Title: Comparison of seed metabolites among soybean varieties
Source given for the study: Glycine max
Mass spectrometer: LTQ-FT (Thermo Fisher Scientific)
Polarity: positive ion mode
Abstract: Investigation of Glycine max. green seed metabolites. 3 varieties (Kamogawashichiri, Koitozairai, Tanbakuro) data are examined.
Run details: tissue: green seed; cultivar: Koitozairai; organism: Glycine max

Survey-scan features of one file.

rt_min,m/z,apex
40.26,378.050,8.5e2
40.31,709.393,2.3e3
40.31,810.942,1.7e3
40.31,744.430,1.4e3
40.31,724.492,1.4e3
40.31,685.498,1.4e3
40.31,574.492,1.1e3
40.35,746.506,4.1e3
40.35,859.534,3.7e3
40.35,573.488,1.8e3
40.35,727.403,1.4e3
40.35,540.591,1.2e3
40.35,709.500,1.1e3
40.35,811.466,8.7e2
40.39,249.206,8.8e2
40.39,188.018,8.7e2
40.48,469.354,3.1e3
40.48,704.523,2.1e3
40.48,378.016,2.0e3
40.48,745.524,1.1e3
40.48,707.433,8.9e2
40.48,811.443,8.1e2
40.53,369.245,1.1e3
40.53,709.461,8.9e2
40.57,1102.647,1.0e3
40.57,378.057,8.1e2
40.62,541.282,3.0e3
40.62,1124.708,2.4e3
40.62,739.488,1.3e3
40.62,740.525,9.8e2
40.62,377.029,8.4e2
40.66,236.184,2.9e3
40.66,376.019,1.9e3
40.66,1123.735,1.6e3
40.66,1133.708,1.3e3
40.66,1119.643,1.2e3
40.66,1124.593,1.0e3
40.66,757.556,1.0e3
40.70,378.038,3.5e3
40.70,713.512,1.3e3
40.70,1124.766,8.6e2
40.74,260.164,2.0e3
40.74,499.306,1.3e3
40.78,534.385,1.6e3
40.78,517.349,1.6e3
40.78,709.446,1.3e3
40.78,715.545,1.1e3
40.82,454.300,1.5e3
40.82,117.589,8.1e2
40.86,293.211,1.9e3
40.86,835.533,1.7e3
40.86,1121.733,1.4e3
40.86,1124.512,1.3e3
40.86,709.502,9.6e2
40.86,687.466,8.4e2
40.89,1141.660,3.9e3
40.89,260.157,2.6e3
40.89,260.175,2.6e3
40.89,520.387,2.4e3
40.89,520.395,2.3e3
40.89,1139.742,2.2e3
40.89,1128.613,2.2e3
40.89,520.256,2.0e3
40.89,1264.835,1.7e3
40.89,173.444,1.5e3
40.89,1140.704,1.4e3
40.89,517.317,1.2e3
40.89,610.299,1.1e3
40.89,520.239,1.1e3
40.93,260.170,6.7e3
40.93,378.039,3.9e3
40.93,260.159,3.3e3
40.93,260.667,2.9e3
40.93,1204.811,2.4e3
40.93,454.278,2.0e3
40.93,1101.640,1.9e3
40.93,1226.797,1.8e3
40.93,260.677,1.8e3
40.93,188.017,9.9e2
40.96,520.365,4.4e3
40.96,520.379,4.0e3
40.96,521.372,3.7e3
40.96,520.282,3.4e3
40.96,521.306,2.9e3
40.96,381.036,2.7e3
40.96,1228.813,2.1e3
40.96,173.443,1.9e3
40.96,1039.601,1.8e3
40.96,260.177,1.8e3
40.96,1206.828,1.5e3
40.96,1139.567,1.4e3
40.96,173.444,1.2e3
40.96,715.491,9.7e2
40.96,260.153,8.1e2
41.00,520.370,4.5e3
41.00,260.161,2.2e3
41.00,1119.778,2.1e3
41.00,1118.600,1.5e3
41.00,520.412,1.4e3
41.00,520.405,1.2e3
41.00,714.527,1.1e3
41.00,173.440,1.0e3
41.00,1133.832,9.1e2
41.00,1124.764,8.5e2
41.03,433.236,1.8e3
41.03,1140.617,1.7e3
41.03,810.394,1.5e3
41.03,714.474,1.3e3
41.03,810.961,1.2e3
41.03,304.638,1.0e3
41.06,609.267,2.2e3
41.06,1119.634,1.4e3
41.06,685.447,1.2e3
41.06,695.465,1.2e3
41.06,1119.554,9.9e2
41.10,599.410,6.6e3
41.10,650.440,1.7e3
41.10,266.232,1.5e3
41.10,714.440,9.0e2
41.14,1120.752,2.0e3
41.14,599.385,1.3e3
41.14,714.457,9.9e2
41.18,1118.641,2.3e3
41.18,573.488,1.9e3
41.18,1103.759,1.1e3
41.22,236.184,2.6e3
41.22,188.016,9.5e2
41.22,610.310,8.8e2
41.22,746.526,8.2e2
41.26,590.330,2.0e3
41.26,1146.756,1.8e3
41.26,480.308,1.6e3
41.26,1132.791,1.2e3
41.26,685.499,1.1e3
41.26,1118.552,1.0e3
41.30,810.850,9.6e2
41.34,573.304,7.0e3
41.34,555.293,5.4e3
41.34,1102.751,2.4e3
41.34,378.016,2.2e3
41.39,727.510,1.9e3
41.39,713.512,1.5e3
41.39,1123.820,9.6e2
41.39,540.592,9.1e2
41.43,763.532,1.4e3
41.43,709.446,1.1e3
41.48,517.338,3.0e3
41.48,304.640,1.5e3
41.48,745.466,8.8e2
41.52,534.364,3.2e3
41.52,376.019,2.1e3
41.52,1124.562,9.9e2
41.56,1123.709,3.0e3
41.56,810.829,1.1e3
41.61,308.001,1.2e3
41.65,378.016,2.5e3
41.65,601.426,2.0e3
41.65,685.500,1.4e3
41.65,1133.708,1.1e3
41.65,1147.759,1.1e3
41.70,685.432,1.1e3
41.74,235.177,2.6e3
41.74,685.449,1.5e3
41.79,1124.739,1.4e3
41.79,687.463,8.5e2
41.84,708.468,2.2e3
41.84,855.503,9.5e2
41.84,745.541,9.3e2
41.88,703.510,2.5e3
41.88,551.352,2.2e3
41.88,872.527,9.0e2
41.93,470.358,1.1e3
41.93,848.566,1.0e3
41.97,686.520,4.0e3
41.97,609.294,3.1e3
41.97,376.019,2.2e3
41.97,978.478,1.5e3
41.97,1146.753,1.2e3
41.97,380.022,9.5e2
42.02,728.523,1.7e3
42.02,266.233,1.3e3
42.02,1101.829,1.0e3
42.02,376.054,9.1e2
42.06,762.529,2.7e3
42.06,1124.713,2.0e3
42.06,743.486,1.3e3
42.06,745.524,1.3e3
42.06,811.446,1.1e3
42.06,1140.745,1.0e3
42.10,236.184,2.8e3
42.10,1142.662,1.3e3
42.10,1123.618,1.2e3
42.10,249.206,1.2e3
42.10,1102.650,8.9e2
42.14,686.484,5.3e3
42.14,521.372,1.4e3
42.14,755.567,1.3e3
42.14,1140.572,1.2e3
42.14,685.418,9.4e2
42.14,1124.766,8.6e2
